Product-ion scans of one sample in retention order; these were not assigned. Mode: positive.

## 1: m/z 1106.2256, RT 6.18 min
120.080 [12] | 129.102 [16] | 141.100 [9] | 199.181 [49] | 213.162 [11] | 227.175 [100] | 228.179 [11] | 244.166 [22] | 284.124 [12] | 312.230 [13] | 326.243 [81] | 327.247 [20] | 358.207 [15] | 397.313 [13] | 415.229 [18] | 425.311 [31] | 426.317 [16] | 489.309 [24] | 515.253 [11] | 546.270 [16] | 560.380 [15] | 588.375 [26] | 589.375 [16] | 645.341 [8] | 928.455 [27] | 929.458 [16] | 1029.503 [20] | 1106.225 [10]

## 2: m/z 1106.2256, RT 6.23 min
136.076 [9] | 171.149 [8] | 199.144 [9] | 199.180 [46] | 227.175 [100] | 228.177 [19] | 244.165 [24] | 263.139 [9] | 312.227 [11] | 326.243 [94] | 327.247 [18] | 376.221 [14] | 390.238 [10] | 397.317 [16] | 415.227 [14] | 425.312 [43] | 426.317 [14] | 464.730 [8] | 475.291 [13] | 489.305 [21] | 490.308 [9] | 546.269 [16] | 560.379 [11] | 588.375 [29] | 589.376 [10] | 928.454 [28] | 929.458 [13] | 1029.501 [9]

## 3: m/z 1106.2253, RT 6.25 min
129.102 [6] | 136.076 [6] | 171.149 [9] | 199.143 [6] | 199.180 [38] | 213.158 [7] | 227.175 [100] | 228.178 [11] | 244.165 [30] | 284.125 [7] | 312.228 [10] | 326.243 [85] | 327.246 [13] | 376.222 [10] | 390.238 [9] | 397.316 [10] | 415.229 [11] | 425.311 [31] | 426.313 [9] | 464.730 [10] | 475.289 [14] | 489.306 [18] | 546.270 [13] | 560.379 [8] | 588.374 [21] | 589.376 [7] | 928.456 [19] | 929.455 [12]

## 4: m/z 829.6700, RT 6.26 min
120.081 [29] | 129.102 [20] | 136.075 [30] | 159.090 [17] | 171.148 [14] | 185.091 [11] | 199.143 [13] | 199.180 [55] | 200.182 [10] | 201.122 [12] | 213.087 [27] | 213.159 [10] | 227.175 [100] | 228.177 [14] | 244.165 [48] | 284.125 [24] | 326.243 [44] | 327.247 [13] | 355.195 [10] | 383.191 [13] | 415.227 [19] | 425.311 [14] | 464.731 [34] | 465.233 [19] | 489.308 [13] | 515.253 [17] | 546.268 [14] | 716.374 [11]

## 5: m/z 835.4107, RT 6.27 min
103.057 [18] | 110.073 [27] | 120.080 [54] | 125.070 [18] | 129.102 [91] | 136.075 [74] | 159.089 [54] | 167.080 [18] | 171.148 [26] | 185.161 [27] | 187.069 [22] | 187.109 [25] | 191.102 [20] | 199.147 [24] | 199.181 [76] | 200.142 [29] | 201.119 [20] | 212.106 [23] | 213.089 [29] | 213.159 [20] | 227.173 [100] | 228.133 [18] | 228.176 [24] | 233.126 [23] | 235.141 [22] | 244.166 [38] | 260.140 [19] | 265.119 [18]

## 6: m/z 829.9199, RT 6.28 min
104.053 [18] | 110.070 [36] | 120.081 [88] | 121.084 [18] | 125.070 [24] | 129.102 [85] | 136.075 [84] | 159.090 [33] | 171.111 [26] | 171.147 [27] | 183.113 [22] | 199.180 [69] | 200.185 [23] | 201.123 [32] | 213.086 [39] | 213.158 [20] | 227.110 [18] | 227.175 [100] | 235.109 [19] | 244.165 [24] | 284.127 [41] | 326.242 [62] | 383.187 [23] | 415.229 [24] | 464.732 [49] | 465.227 [24] | 546.265 [45] | 588.372 [18]

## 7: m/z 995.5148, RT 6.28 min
120.080 [43] | 129.103 [77] | 136.074 [53] | 171.148 [25] | 199.144 [20] | 199.180 [33] | 227.174 [100] | 228.176 [17] | 235.141 [16] | 243.137 [15] | 244.091 [25] | 249.159 [16] | 263.143 [17] | 312.229 [21] | 326.244 [87] | 327.246 [30] | 345.217 [16] | 362.209 [16] | 376.223 [16] | 390.242 [15] | 397.313 [17] | 425.309 [48] | 426.317 [18] | 475.288 [17] | 489.307 [30] | 561.383 [17] | 588.376 [27] | 995.524 [20]

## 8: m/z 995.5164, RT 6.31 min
120.080 [24] | 129.101 [22] | 136.075 [13] | 159.091 [10] | 171.149 [9] | 199.179 [35] | 213.157 [12] | 223.105 [14] | 226.117 [9] | 227.175 [100] | 228.176 [17] | 233.165 [9] | 235.105 [12] | 243.137 [9] | 312.229 [11] | 326.243 [86] | 327.246 [22] | 376.225 [12] | 397.316 [15] | 425.310 [42] | 426.314 [9] | 475.291 [13] | 489.303 [15] | 560.376 [11] | 588.372 [27] | 589.378 [10] | 701.833 [12] | 995.515 [16]

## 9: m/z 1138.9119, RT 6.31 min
129.101 [25] | 136.076 [30] | 199.179 [35] | 227.174 [89] | 228.179 [28] | 244.166 [15] | 263.136 [14] | 312.228 [17] | 326.242 [100] | 343.233 [51] | 362.214 [14] | 376.224 [23] | 390.239 [15] | 397.317 [15] | 425.312 [57] | 426.316 [26] | 457.273 [13] | 475.291 [28] | 476.285 [13] | 484.240 [15] | 489.305 [29] | 514.259 [17] | 514.295 [16] | 560.381 [15] | 588.373 [31] | 685.303 [13] | 1027.525 [22] | 1028.525 [25]

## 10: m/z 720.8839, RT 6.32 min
110.072 [25] | 120.080 [54] | 129.068 [19] | 129.102 [100] | 130.107 [16] | 136.076 [55] | 141.100 [35] | 143.115 [15] | 159.107 [22] | 169.098 [15] | 173.093 [20] | 183.112 [15] | 184.105 [14] | 185.165 [18] | 187.142 [14] | 199.071 [15] | 199.108 [15] | 200.101 [15] | 212.106 [15] | 215.139 [19] | 241.080 [26] | 249.123 [14] | 259.092 [16] | 298.139 [18] | 310.176 [23] | 330.129 [25] | 401.167 [23] | 488.256 [14]

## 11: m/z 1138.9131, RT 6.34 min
120.082 [35] | 129.101 [52] | 136.075 [39] | 138.058 [24] | 191.116 [27] | 199.180 [37] | 213.163 [22] | 216.099 [21] | 226.155 [20] | 227.175 [100] | 228.170 [27] | 263.137 [21] | 284.167 [23] | 286.139 [22] | 326.244 [87] | 327.244 [36] | 343.229 [28] | 385.183 [21] | 390.239 [23] | 397.314 [45] | 425.314 [57] | 426.314 [21] | 444.292 [21] | 447.295 [25] | 489.304 [24] | 514.294 [30] | 588.372 [38] | 1027.530 [25]

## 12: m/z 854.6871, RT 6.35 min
118.085 [13] | 120.080 [100] | 129.102 [88] | 130.105 [21] | 136.075 [26] | 159.089 [16] | 187.107 [24] | 199.070 [12] | 201.123 [13] | 213.088 [15] | 215.105 [16] | 215.138 [14] | 216.100 [12] | 217.135 [14] | 228.170 [20] | 231.167 [12] | 233.165 [29] | 235.106 [18] | 240.129 [15] | 243.134 [14] | 244.093 [11] | 244.129 [11] | 257.127 [12] | 261.158 [12] | 276.133 [12] | 285.153 [12] | 356.226 [11] | 464.245 [11]

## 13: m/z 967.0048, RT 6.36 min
120.080 [35] | 121.087 [10] | 129.102 [33] | 136.075 [16] | 159.089 [9] | 166.086 [10] | 171.148 [12] | 199.179 [40] | 201.123 [9] | 215.137 [11] | 227.175 [100] | 228.175 [13] | 233.165 [9] | 235.107 [10] | 253.117 [14] | 263.139 [10] | 312.228 [12] | 326.243 [71] | 327.245 [19] | 376.220 [14] | 390.237 [10] | 397.318 [12] | 425.310 [30] | 426.312 [11] | 489.306 [12] | 560.380 [11] | 588.374 [17] | 967.000 [12]

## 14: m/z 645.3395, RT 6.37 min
110.071 [17] | 120.080 [48] | 126.054 [12] | 129.102 [18] | 130.065 [18] | 131.069 [16] | 136.074 [41] | 159.090 [21] | 166.085 [58] | 171.149 [16] | 185.165 [21] | 186.125 [13] | 199.143 [26] | 199.180 [71] | 200.185 [16] | 207.114 [20] | 213.160 [40] | 226.120 [18] | 227.174 [100] | 228.175 [16] | 235.142 [13] | 243.105 [13] | 253.117 [28] | 254.119 [16] | 263.135 [21] | 326.241 [79] | 425.316 [16] | 489.303 [17]

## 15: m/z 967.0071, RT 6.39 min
120.080 [14] | 129.102 [18] | 136.075 [12] | 159.091 [8] | 171.148 [10] | 199.144 [11] | 199.179 [28] | 213.159 [8] | 227.175 [100] | 228.177 [15] | 233.164 [8] | 253.118 [8] | 263.139 [10] | 312.227 [13] | 326.243 [83] | 327.246 [16] | 362.206 [9] | 376.223 [12] | 390.240 [8] | 397.316 [12] | 425.311 [40] | 444.283 [10] | 475.288 [9] | 489.306 [13] | 490.308 [8] | 588.375 [17] | 589.376 [8] | 672.820 [10]

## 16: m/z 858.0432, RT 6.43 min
101.068 [17] | 110.071 [19] | 120.080 [69] | 129.102 [100] | 130.051 [14] | 131.079 [14] | 136.076 [53] | 159.089 [18] | 160.091 [13] | 171.112 [17] | 183.109 [14] | 185.050 [12] | 185.126 [21] | 187.107 [22] | 197.129 [17] | 200.099 [14] | 201.123 [18] | 209.090 [17] | 215.101 [12] | 217.082 [23] | 225.136 [16] | 240.137 [17] | 243.132 [12] | 244.127 [25] | 257.115 [16] | 386.246 [13] | 398.244 [13] | 529.257 [13]

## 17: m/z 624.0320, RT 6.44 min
393.970 [3] | 475.994 [3] | 477.988 [6] | 540.005 [13] | 558.016 [5] | 622.030 [100]

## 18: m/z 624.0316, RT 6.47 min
393.970 [4] | 475.993 [3] | 477.989 [6] | 540.006 [12] | 558.015 [5] | 622.030 [100]

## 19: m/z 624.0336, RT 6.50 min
393.971 [4] | 477.988 [5] | 540.005 [13] | 558.016 [4] | 622.030 [100]

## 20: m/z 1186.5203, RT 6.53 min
110.070 [23] | 120.080 [100] | 129.102 [99] | 136.075 [44] | 215.137 [30] | 216.093 [45] | 226.114 [32] | 235.106 [23] | 242.150 [28] | 245.128 [23] | 260.141 [33] | 284.121 [32] | 403.161 [25] | 628.310 [25] | 656.840 [25] | 684.876 [27] | 698.728 [24] | 716.946 [24] | 773.482 [36] | 823.507 [31] | 824.007 [45] | 889.022 [53] | 889.528 [52] | 940.058 [30] | 997.578 [32] | 1047.095 [28] | 1047.585 [36] | 1048.097 [27]

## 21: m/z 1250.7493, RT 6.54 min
110.070 [46] | 120.080 [47] | 129.102 [100] | 136.074 [36] | 169.095 [31] | 171.113 [31] | 197.125 [27] | 199.108 [32] | 204.093 [33] | 208.074 [33] | 212.138 [30] | 225.098 [42] | 226.113 [60] | 230.115 [32] | 244.133 [29] | 246.178 [43] | 261.071 [30] | 284.121 [34] | 300.145 [36] | 475.166 [69] | 616.312 [27] | 645.336 [27] | 656.325 [32] | 685.109 [33] | 730.896 [29] | 731.638 [28] | 767.422 [27] | 804.401 [28]

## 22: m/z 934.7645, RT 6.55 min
110.073 [10] | 112.084 [7] | 120.081 [18] | 129.102 [18] | 136.073 [17] | 143.118 [7] | 181.098 [9] | 185.088 [15] | 187.073 [8] | 187.144 [8] | 198.129 [7] | 199.068 [8] | 201.123 [10] | 213.085 [10] | 229.120 [12] | 241.085 [11] | 243.103 [8] | 266.157 [8] | 299.139 [84] | 317.144 [8] | 328.194 [7] | 457.159 [10] | 475.170 [100] | 476.175 [20] | 478.258 [8] | 524.194 [8] | 605.294 [7] | 716.456 [7]

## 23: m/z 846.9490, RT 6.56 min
102.053 [19] | 110.071 [33] | 120.081 [100] | 121.085 [22] | 129.102 [70] | 136.075 [40] | 173.129 [26] | 183.146 [24] | 187.071 [19] | 187.145 [18] | 197.128 [18] | 205.098 [20] | 216.097 [40] | 227.100 [19] | 228.132 [21] | 231.119 [20] | 235.145 [19] | 240.136 [21] | 241.082 [21] | 243.134 [21] | 249.121 [19] | 258.145 [26] | 277.116 [18] | 286.140 [19] | 573.876 [19] | 716.443 [23] | 716.944 [21] | 773.475 [19]

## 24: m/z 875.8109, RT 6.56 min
110.071 [63] | 115.089 [26] | 120.078 [46] | 129.102 [100] | 130.105 [27] | 136.075 [67] | 159.090 [37] | 169.098 [32] | 170.057 [35] | 173.128 [39] | 187.067 [28] | 201.122 [49] | 213.087 [29] | 231.102 [24] | 236.137 [26] | 243.120 [32] | 244.094 [24] | 251.114 [24] | 301.145 [25] | 303.170 [25] | 316.109 [26] | 330.167 [28] | 445.182 [25] | 458.283 [27] | 468.271 [27] | 514.275 [29] | 555.274 [26] | 630.426 [26]

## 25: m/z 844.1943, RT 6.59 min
102.055 [18] | 110.071 [16] | 120.080 [100] | 129.102 [95] | 136.075 [19] | 141.066 [16] | 157.094 [16] | 171.112 [18] | 186.124 [15] | 187.072 [25] | 187.143 [23] | 197.127 [15] | 198.088 [26] | 201.124 [25] | 215.137 [28] | 216.098 [32] | 231.100 [18] | 240.130 [18] | 242.149 [26] | 243.138 [16] | 259.102 [26] | 286.143 [25] | 356.143 [18] | 574.375 [18] | 716.442 [26] | 716.943 [20] | 823.505 [19] | 840.380 [17]

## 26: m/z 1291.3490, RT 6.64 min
110.069 [55] | 120.081 [89] | 129.101 [100] | 132.101 [40] | 136.074 [73] | 143.118 [53] | 171.113 [32] | 189.122 [52] | 219.111 [32] | 226.154 [48] | 231.097 [40] | 242.147 [52] | 244.092 [39] | 245.076 [37] | 277.120 [39] | 284.124 [98] | 347.164 [34] | 415.162 [35] | 558.287 [33] | 656.593 [35] | 730.891 [33] | 731.146 [39] | 751.378 [32] | 804.738 [33] | 818.423 [43] | 874.466 [32] | 875.462 [42] | 1227.502 [33]

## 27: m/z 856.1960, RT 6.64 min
101.070 [32] | 102.054 [33] | 110.071 [51] | 120.081 [83] | 121.084 [35] | 125.071 [32] | 129.101 [100] | 130.065 [47] | 136.075 [62] | 143.115 [40] | 156.077 [32] | 159.087 [32] | 167.091 [31] | 169.096 [41] | 173.093 [47] | 173.125 [33] | 181.096 [45] | 183.148 [56] | 185.164 [33] | 201.124 [41] | 209.140 [32] | 213.083 [49] | 242.148 [33] | 244.091 [45] | 388.184 [31] | 399.223 [47] | 473.254 [31] | 716.440 [48]

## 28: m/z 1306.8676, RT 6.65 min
74.077 [30] | 110.071 [80] | 120.081 [96] | 129.102 [100] | 136.075 [88] | 141.105 [33] | 167.081 [28] | 185.166 [37] | 189.122 [55] | 191.122 [41] | 200.099 [32] | 201.119 [27] | 211.147 [30] | 216.095 [31] | 219.111 [47] | 226.155 [33] | 242.151 [37] | 266.164 [27] | 284.125 [81] | 325.189 [27] | 369.214 [38] | 563.279 [27] | 656.588 [55] | 684.860 [50] | 685.103 [28] | 874.785 [43] | 875.783 [31] | 974.860 [29]

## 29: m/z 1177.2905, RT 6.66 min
102.055 [18] | 120.080 [100] | 129.102 [100] | 136.075 [35] | 173.127 [20] | 186.125 [22] | 189.122 [18] | 216.100 [20] | 240.138 [19] | 242.148 [27] | 249.121 [18] | 259.107 [36] | 277.118 [18] | 356.144 [18] | 469.230 [18] | 630.419 [19] | 716.445 [26] | 823.509 [34] | 824.016 [39] | 824.512 [27] | 889.031 [37] | 889.525 [21] | 890.031 [29] | 940.054 [29] | 996.574 [22] | 1047.103 [25] | 1047.600 [25] | 1048.096 [29]

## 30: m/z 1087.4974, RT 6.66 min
102.055 [24] | 120.080 [100] | 129.103 [66] | 187.070 [21] | 216.097 [35] | 240.132 [22] | 242.149 [21] | 259.107 [47] | 277.116 [25] | 356.145 [21] | 712.329 [20] | 713.337 [20] | 716.443 [35] | 716.945 [27] | 772.983 [23] | 773.482 [33] | 823.504 [33] | 824.007 [40] | 824.514 [38] | 840.385 [30] | 889.026 [21] | 889.528 [22] | 939.550 [21] | 940.054 [25] | 997.070 [24] | 1047.098 [26] | 1047.601 [38] | 1048.100 [25]

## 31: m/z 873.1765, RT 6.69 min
110.072 [39] | 120.083 [49] | 129.104 [100] | 130.066 [38] | 132.079 [19] | 136.077 [75] | 157.098 [22] | 159.093 [90] | 167.084 [17] | 169.134 [18] | 171.114 [17] | 183.150 [24] | 185.094 [22] | 187.109 [14] | 197.130 [16] | 201.122 [20] | 211.145 [18] | 213.090 [29] | 216.136 [14] | 237.127 [14] | 252.138 [16] | 270.184 [16] | 272.126 [17] | 500.240 [18] | 812.442 [33] | 812.777 [28] | 813.111 [20] | 813.444 [16]

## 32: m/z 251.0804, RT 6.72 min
112.003 [8] | 121.007 [12] | 121.032 [11] | 122.033 [8] | 124.007 [7] | 130.012 [10] | 132.926 [7] | 148.998 [12] | 149.027 [100] | 150.026 [15] | 158.004 [13] | 160.994 [7] | 162.992 [9] | 163.010 [8] | 166.003 [7] | 166.986 [13] | 167.998 [7] | 177.006 [15] | 177.061 [9] | 178.978 [11] | 186.010 [24] | 194.001 [9] | 195.014 [20] | 196.016 [13] | 204.017 [17] | 222.976 [11] | 225.053 [7] | 241.018 [10]

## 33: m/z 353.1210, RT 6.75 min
93.992 [7] | 102.996 [11] | 112.001 [11] | 121.006 [9] | 130.012 [20] | 132.103 [6] | 139.017 [13] | 149.025 [31] | 168.000 [18] | 177.005 [17] | 177.059 [6] | 181.018 [4] | 186.011 [33] | 191.022 [4] | 195.016 [100] | 200.028 [4] | 204.021 [62] | 206.020 [5] | 207.036 [9] | 209.032 [5] | 214.038 [5] | 218.035 [4] | 223.048 [16] | 225.045 [6] | 233.019 [7] | 241.007 [5] | 251.029 [10] | 269.041 [6]

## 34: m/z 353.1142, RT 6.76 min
93.989 [6] | 112.000 [4] | 121.004 [7] | 130.009 [16] | 132.104 [4] | 139.013 [9] | 149.023 [31] | 167.997 [13] | 177.002 [17] | 177.054 [5] | 181.012 [5] | 186.006 [29] | 189.024 [8] | 195.012 [100] | 196.013 [5] | 204.018 [43] | 207.031 [6] | 209.030 [7] | 222.994 [5] | 223.044 [7] | 225.043 [5] | 233.011 [8] | 243.055 [4] | 251.025 [5] | 252.027 [4] | 256.930 [4] | 269.025 [7] | 315.024 [5]

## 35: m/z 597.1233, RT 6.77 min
149.023 [9] | 171.851 [5] | 187.093 [5] | 206.998 [6] | 207.030 [14] | 233.014 [14] | 234.014 [7] | 243.052 [10] | 249.060 [5] | 251.021 [14] | 269.031 [20] | 281.050 [73] | 282.054 [13] | 283.054 [9] | 287.051 [6] | 299.060 [100] | 299.138 [7] | 300.063 [16] | 310.948 [5] | 313.146 [7] | 317.073 [39] | 318.074 [14] | 341.156 [5] | 378.822 [5] | 391.009 [7] | 393.048 [21] | 411.059 [7] | 505.613 [6]

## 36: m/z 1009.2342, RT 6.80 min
110.069 [15] | 120.078 [98] | 129.100 [100] | 130.101 [22] | 136.073 [18] | 181.057 [16] | 187.067 [17] | 201.087 [14] | 215.137 [14] | 216.093 [37] | 216.136 [13] | 243.129 [22] | 259.100 [40] | 344.082 [13] | 364.142 [15] | 469.220 [14] | 477.231 [17] | 630.405 [18] | 630.905 [14] | 712.330 [15] | 716.426 [24] | 716.929 [20] | 823.490 [23] | 823.990 [33] | 824.492 [21] | 840.373 [20] | 889.509 [20] | 996.552 [18]

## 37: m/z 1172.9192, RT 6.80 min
110.070 [43] | 120.078 [100] | 129.100 [83] | 132.099 [41] | 136.072 [80] | 159.086 [50] | 183.148 [36] | 185.085 [48] | 189.122 [57] | 216.092 [42] | 220.107 [36] | 226.078 [45] | 226.152 [46] | 240.092 [46] | 242.145 [45] | 245.069 [40] | 258.138 [46] | 282.142 [52] | 284.120 [40] | 300.147 [46] | 498.228 [40] | 516.222 [42] | 533.231 [52] | 590.807 [37] | 656.323 [49] | 656.577 [38] | 685.096 [48] | 1048.078 [38]

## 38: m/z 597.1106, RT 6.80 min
121.080 [12] | 203.250 [12] | 211.141 [11] | 215.129 [26] | 216.134 [15] | 220.992 [13] | 226.134 [10] | 233.007 [25] | 251.022 [14] | 252.135 [10] | 262.011 [13] | 269.027 [18] | 281.044 [100] | 281.096 [11] | 299.053 [72] | 299.136 [13] | 300.061 [30] | 304.134 [12] | 317.063 [22] | 339.274 [15] | 355.114 [11] | 393.039 [20] | 394.042 [11] | 485.711 [11] | 539.237 [12] | 541.722 [11] | 544.223 [12] | 565.248 [11]

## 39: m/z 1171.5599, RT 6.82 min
110.069 [39] | 120.079 [100] | 129.100 [51] | 136.073 [72] | 181.052 [31] | 185.162 [40] | 201.122 [24] | 265.135 [25] | 284.122 [29] | 286.142 [30] | 289.138 [30] | 329.134 [24] | 340.155 [33] | 343.167 [30] | 369.210 [24] | 387.205 [25] | 539.274 [25] | 585.124 [34] | 607.618 [27] | 632.297 [25] | 649.313 [25] | 656.827 [26] | 657.588 [30] | 677.599 [24] | 684.599 [26] | 713.113 [28] | 909.432 [26] | 1132.999 [30]

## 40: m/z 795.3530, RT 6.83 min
110.070 [58] | 120.078 [94] | 129.100 [100] | 136.075 [49] | 156.074 [15] | 159.089 [30] | 166.058 [21] | 171.071 [16] | 173.126 [16] | 185.162 [29] | 197.130 [13] | 199.105 [15] | 205.096 [14] | 207.110 [15] | 209.098 [18] | 209.139 [15] | 213.083 [27] | 215.135 [14] | 226.152 [12] | 237.131 [29] | 240.130 [27] | 251.148 [22] | 266.154 [16] | 284.120 [26] | 285.128 [16] | 298.139 [13] | 350.208 [15] | 355.189 [14]

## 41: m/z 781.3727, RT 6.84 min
102.054 [18] | 103.053 [12] | 110.068 [38] | 120.078 [98] | 129.064 [12] | 129.100 [100] | 130.061 [18] | 136.072 [27] | 157.094 [16] | 159.089 [35] | 183.147 [13] | 185.123 [14] | 186.122 [21] | 187.083 [13] | 197.124 [14] | 201.120 [22] | 207.107 [15] | 212.100 [14] | 216.093 [18] | 217.135 [12] | 233.092 [14] | 240.129 [19] | 242.147 [12] | 244.091 [15] | 259.098 [26] | 260.136 [12] | 265.115 [12] | 716.433 [12]

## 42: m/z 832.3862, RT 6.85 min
102.056 [16] | 110.073 [64] | 120.083 [98] | 121.084 [14] | 129.104 [100] | 136.078 [24] | 157.098 [15] | 157.136 [14] | 159.079 [18] | 159.094 [16] | 169.100 [15] | 171.115 [13] | 173.130 [23] | 185.167 [30] | 186.126 [16] | 187.073 [16] | 187.146 [18] | 197.131 [20] | 201.125 [19] | 209.102 [14] | 213.163 [20] | 215.140 [24] | 216.100 [21] | 216.138 [14] | 237.133 [14] | 240.138 [17] | 277.121 [13] | 356.148 [16]

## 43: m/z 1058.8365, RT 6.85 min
110.071 [65] | 120.081 [64] | 129.065 [35] | 129.104 [100] | 131.084 [34] | 143.117 [44] | 158.084 [31] | 171.119 [33] | 185.130 [35] | 185.165 [33] | 186.127 [42] | 198.089 [33] | 199.185 [31] | 201.069 [30] | 205.103 [30] | 209.142 [33] | 215.142 [34] | 220.109 [43] | 226.123 [40] | 237.137 [71] | 244.095 [45] | 245.079 [30] | 274.096 [38] | 298.166 [33] | 326.173 [30] | 327.201 [31] | 350.222 [44] | 688.390 [30]

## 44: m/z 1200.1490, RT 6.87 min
101.071 [19] | 114.056 [20] | 120.082 [24] | 129.067 [12] | 129.104 [37] | 133.061 [29] | 203.106 [14] | 214.157 [12] | 226.086 [16] | 229.085 [58] | 231.101 [25] | 240.099 [13] | 242.154 [15] | 244.096 [100] | 245.097 [18] | 246.111 [58] | 357.144 [89] | 357.179 [22] | 358.148 [15] | 374.174 [16] | 374.254 [16] | 470.229 [45] | 488.206 [18] | 505.300 [11] | 571.281 [21] | 612.323 [15] | 636.344 [14] | 737.385 [17]

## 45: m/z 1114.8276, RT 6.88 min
101.069 [26] | 120.083 [55] | 121.083 [23] | 126.055 [26] | 129.105 [100] | 136.074 [55] | 168.069 [29] | 173.129 [40] | 186.080 [27] | 187.145 [24] | 200.104 [39] | 201.126 [26] | 203.104 [24] | 213.088 [30] | 215.138 [25] | 226.086 [29] | 244.096 [44] | 287.142 [29] | 329.148 [29] | 382.202 [24] | 400.172 [25] | 414.205 [28] | 501.229 [25] | 533.299 [25] | 599.304 [27] | 849.435 [32] | 903.482 [30] | 1080.074 [24]

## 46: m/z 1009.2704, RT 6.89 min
120.082 [100] | 129.103 [52] | 159.078 [13] | 171.116 [14] | 173.129 [15] | 187.072 [18] | 198.090 [13] | 201.127 [14] | 207.116 [14] | 215.140 [17] | 216.100 [31] | 225.126 [15] | 243.145 [14] | 259.110 [25] | 356.151 [14] | 364.153 [17] | 477.247 [13] | 486.264 [14] | 584.790 [17] | 712.336 [14] | 716.447 [20] | 716.951 [17] | 773.001 [17] | 773.495 [15] | 823.524 [14] | 824.525 [16] | 840.402 [21] | 889.037 [13]

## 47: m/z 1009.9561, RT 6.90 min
101.069 [19] | 110.071 [19] | 120.080 [96] | 129.101 [100] | 130.104 [16] | 159.086 [18] | 181.063 [15] | 186.124 [15] | 187.071 [22] | 199.070 [17] | 203.103 [15] | 215.139 [26] | 216.098 [32] | 227.105 [17] | 233.058 [19] | 241.080 [18] | 242.149 [28] | 244.092 [24] | 259.107 [36] | 273.156 [15] | 277.119 [26] | 344.088 [15] | 531.241 [18] | 716.444 [24] | 716.941 [27] | 824.012 [34] | 840.387 [22] | 889.024 [26]

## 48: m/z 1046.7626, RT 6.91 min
104.052 [27] | 110.069 [35] | 120.079 [56] | 129.101 [75] | 130.103 [24] | 136.076 [33] | 138.053 [29] | 159.089 [33] | 187.074 [29] | 187.141 [36] | 199.103 [24] | 201.122 [25] | 211.141 [27] | 215.141 [28] | 216.097 [32] | 227.102 [35] | 229.082 [58] | 244.092 [100] | 246.104 [49] | 312.124 [30] | 357.138 [76] | 357.178 [32] | 374.171 [38] | 470.225 [53] | 471.184 [25] | 571.272 [26] | 612.307 [25] | 800.398 [26]

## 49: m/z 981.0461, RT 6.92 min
110.072 [63] | 120.081 [41] | 129.101 [100] | 136.076 [45] | 145.065 [15] | 159.092 [24] | 169.098 [22] | 173.123 [18] | 181.111 [15] | 185.128 [30] | 185.165 [22] | 186.122 [23] | 199.181 [16] | 206.097 [19] | 231.143 [17] | 237.123 [27] | 238.120 [27] | 245.133 [15] | 256.127 [17] | 265.122 [25] | 283.136 [20] | 315.162 [22] | 355.194 [17] | 371.233 [18] | 438.240 [17] | 445.205 [19] | 585.299 [17] | 612.331 [18]

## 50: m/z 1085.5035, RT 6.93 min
120.079 [100] | 129.102 [70] | 130.047 [23] | 136.074 [43] | 172.073 [22] | 183.148 [36] | 188.104 [22] | 201.125 [24] | 216.097 [28] | 226.082 [23] | 229.114 [27] | 243.133 [28] | 258.146 [23] | 259.111 [23] | 311.173 [22] | 346.137 [30] | 469.218 [27] | 630.413 [24] | 716.440 [50] | 716.946 [35] | 772.988 [25] | 823.504 [25] | 824.509 [26] | 889.037 [35] | 890.022 [24] | 996.573 [30] | 1047.092 [34] | 1048.100 [30]

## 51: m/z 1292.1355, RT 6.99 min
120.080 [75] | 129.103 [79] | 133.061 [47] | 136.074 [93] | 159.073 [47] | 201.087 [41] | 216.096 [40] | 218.148 [27] | 226.081 [49] | 227.066 [31] | 229.085 [40] | 242.148 [40] | 244.092 [95] | 245.089 [29] | 246.109 [77] | 247.073 [30] | 284.121 [28] | 285.117 [28] | 286.138 [35] | 340.151 [35] | 343.159 [30] | 357.141 [100] | 357.171 [70] | 450.234 [35] | 470.225 [42] | 471.222 [29] | 571.272 [49] | 624.315 [27]

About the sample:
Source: Homo sapiens
MS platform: maXis
Study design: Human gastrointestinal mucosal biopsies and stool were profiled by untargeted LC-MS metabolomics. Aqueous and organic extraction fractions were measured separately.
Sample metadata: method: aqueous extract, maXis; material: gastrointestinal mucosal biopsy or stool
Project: Human dataset
MassIVE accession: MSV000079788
